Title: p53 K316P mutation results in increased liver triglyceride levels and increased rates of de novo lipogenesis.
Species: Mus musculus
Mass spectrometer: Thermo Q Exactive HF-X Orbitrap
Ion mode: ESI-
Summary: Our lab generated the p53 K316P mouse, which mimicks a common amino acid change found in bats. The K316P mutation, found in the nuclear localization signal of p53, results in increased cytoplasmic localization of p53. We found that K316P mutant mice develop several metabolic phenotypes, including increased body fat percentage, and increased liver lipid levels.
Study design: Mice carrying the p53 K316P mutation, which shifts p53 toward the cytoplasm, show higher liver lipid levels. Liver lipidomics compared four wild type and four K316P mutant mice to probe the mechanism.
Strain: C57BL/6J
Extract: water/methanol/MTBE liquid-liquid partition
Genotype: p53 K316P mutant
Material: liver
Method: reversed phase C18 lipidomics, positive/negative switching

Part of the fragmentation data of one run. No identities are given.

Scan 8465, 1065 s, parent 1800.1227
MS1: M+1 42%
large (over 30%): 152.6081 201.0057 302.1833 362.2286 698.1934 713.4869 1800.1432

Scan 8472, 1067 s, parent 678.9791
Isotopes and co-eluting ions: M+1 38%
large (over 30%): 166.9918
medium (10 to 30%): 61.0057 314.9864 678.9774
small (up to 10%): 75.0269 369.4188 618.6202 664.2667

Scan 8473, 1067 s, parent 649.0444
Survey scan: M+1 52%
large (over 30%): 649.0463
medium (10 to 30%): 61.0030 187.0098 302.2382 412.1429 435.0236

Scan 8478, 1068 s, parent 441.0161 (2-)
large (over 30%): 441.0154
medium (10 to 30%): 218.8385
small (up to 10%): 51.4357 60.1258 60.6570 77.7966 151.0595 163.2322 174.0523 195.4935 238.2838 284.6016 335.3922 342.4543

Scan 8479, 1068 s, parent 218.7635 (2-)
large (over 30%): 170.9865 178.9922 198.9806 198.9986
medium (10 to 30%): 60.6551 61.1721 65.3800 132.9901 139.0281 149.6835 154.9918 190.9898

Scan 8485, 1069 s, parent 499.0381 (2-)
large (over 30%): 453.0335
medium (10 to 30%): 51.1418 51.6832 56.2860 72.5683 72.6407 81.8336 85.9630 101.3704 113.9612 143.6204 213.0138 218.9299 261.2352 308.5431 310.9760

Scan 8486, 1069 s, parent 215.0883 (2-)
large (over 30%): 125.8725 166.9923 194.9879 195.0066 218.9337
medium (10 to 30%): 82.9339 93.1974 110.4398 128.9952 131.1440 234.2478

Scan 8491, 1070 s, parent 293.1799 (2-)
large (over 30%): 96.9591 293.1795
small (up to 10%): 58.0947 60.7110 67.6579 71.7032 92.9948 114.6606 142.8199 193.1600 198.2591 217.2967 228.0266 229.0293 252.9894 272.9973

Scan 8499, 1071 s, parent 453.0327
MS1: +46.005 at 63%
large (over 30%): 143.0104 213.0142 453.0339
medium (10 to 30%): 61.0064 302.2343
small (up to 10%): 53.0321 112.9849 239.0127 392.9790

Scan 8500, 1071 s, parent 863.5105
large (over 30%): 61.0032 184.8892 213.0144 255.2074 274.7627 414.8875 498.1938 660.6411 668.1815

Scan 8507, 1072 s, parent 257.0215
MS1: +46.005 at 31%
large (over 30%): 213.0137 257.0248
medium (10 to 30%): 216.9903 218.9308
small (up to 10%): 188.9774 188.9955 218.9095 228.9910

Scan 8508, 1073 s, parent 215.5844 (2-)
large (over 30%): 61.0055 63.3497 101.5016 125.8726 128.9948 166.9922 194.9880 195.0077 218.8752
medium (10 to 30%): 126.0635

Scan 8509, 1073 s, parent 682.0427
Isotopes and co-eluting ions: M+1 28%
large (over 30%): 61.0021 213.0149 302.2337 453.0342 682.0408
medium (10 to 30%): 123.0999 303.8140 497.7675 532.4131

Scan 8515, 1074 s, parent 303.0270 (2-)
large (over 30%): 60.9603 214.9223 214.9484 216.9899 257.0205 282.9823
medium (10 to 30%): 64.4971 68.9140 124.6663 128.8960 162.9838 262.9913

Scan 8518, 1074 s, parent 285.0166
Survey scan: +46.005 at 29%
large (over 30%): 257.0215
medium (10 to 30%): 244.9845 264.9891
small (up to 10%): 57.0140 69.0109 71.9143 86.9206 155.0459 216.9889

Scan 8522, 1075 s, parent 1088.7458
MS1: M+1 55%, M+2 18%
large (over 30%): 143.1176 155.0819 186.1244 197.1294 256.2043 1088.7407
medium (10 to 30%): 282.1830 299.2093 494.0347 893.6156

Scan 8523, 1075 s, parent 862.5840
large (over 30%): 61.0034 95.8963 189.2271 213.0138

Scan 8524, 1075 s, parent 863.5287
large (over 30%): 61.0124 119.9864 213.0146 266.9091 613.8184 711.5862

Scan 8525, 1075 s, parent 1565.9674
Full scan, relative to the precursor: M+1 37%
large (over 30%): 143.9311 282.0593 410.6888 616.8478 711.7800

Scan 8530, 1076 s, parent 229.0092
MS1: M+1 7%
large (over 30%): 229.0090

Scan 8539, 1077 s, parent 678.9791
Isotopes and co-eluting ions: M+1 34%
large (over 30%): 166.9918
medium (10 to 30%): 61.0014 314.9857 476.1787
small (up to 10%): 82.9032 587.9329

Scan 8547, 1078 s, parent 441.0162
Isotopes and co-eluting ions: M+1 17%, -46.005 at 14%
large (over 30%): 441.0165
small (up to 10%): 61.0048 142.8845 400.9838

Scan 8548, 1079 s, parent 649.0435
large (over 30%): 435.0232 649.0482
medium (10 to 30%): 108.0126 139.8693 233.0934 402.0477 454.4466 463.0355

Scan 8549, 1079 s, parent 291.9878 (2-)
large (over 30%): 228.0252 291.9874
small (up to 10%): 50.8984 56.7862 60.6543 63.1471 66.0475 99.4956 158.3223 159.0540 218.9207 219.9906

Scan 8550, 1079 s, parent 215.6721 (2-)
large (over 30%): 125.8725 157.8627 194.9863 218.9202
medium (10 to 30%): 60.6520 107.3575 109.2919 165.7074

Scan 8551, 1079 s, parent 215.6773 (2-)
large (over 30%): 125.8725 157.8625 194.9880
medium (10 to 30%): 56.0267 56.8648 57.8132 60.6511 119.1775 166.9912 181.3922 200.7516 218.8978 218.9183

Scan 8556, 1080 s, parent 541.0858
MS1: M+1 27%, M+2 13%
large (over 30%): 213.0140 497.0953
medium (10 to 30%): 215.0644 215.0932
small (up to 10%): 60.9183 60.9421 195.0211 253.1783 355.1838

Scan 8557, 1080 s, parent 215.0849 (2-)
large (over 30%): 125.8722 128.9953 157.8625 166.9919 194.9868 195.0058 218.9291 218.9496
medium (10 to 30%): 54.6508 77.3165 92.6149 105.7011 108.6425 113.1339 116.3486 126.9033 150.7821

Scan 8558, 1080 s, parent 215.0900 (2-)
large (over 30%): 60.6518 125.8723 157.8620 166.9919 194.9882 218.9188 218.9395
medium (10 to 30%): 57.0737 86.1274 91.4524 195.0051

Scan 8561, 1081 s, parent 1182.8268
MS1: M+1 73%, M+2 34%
large (over 30%): 113.0460 118.8357 155.0824 249.1613 259.2628 297.3127 837.3251 845.7715
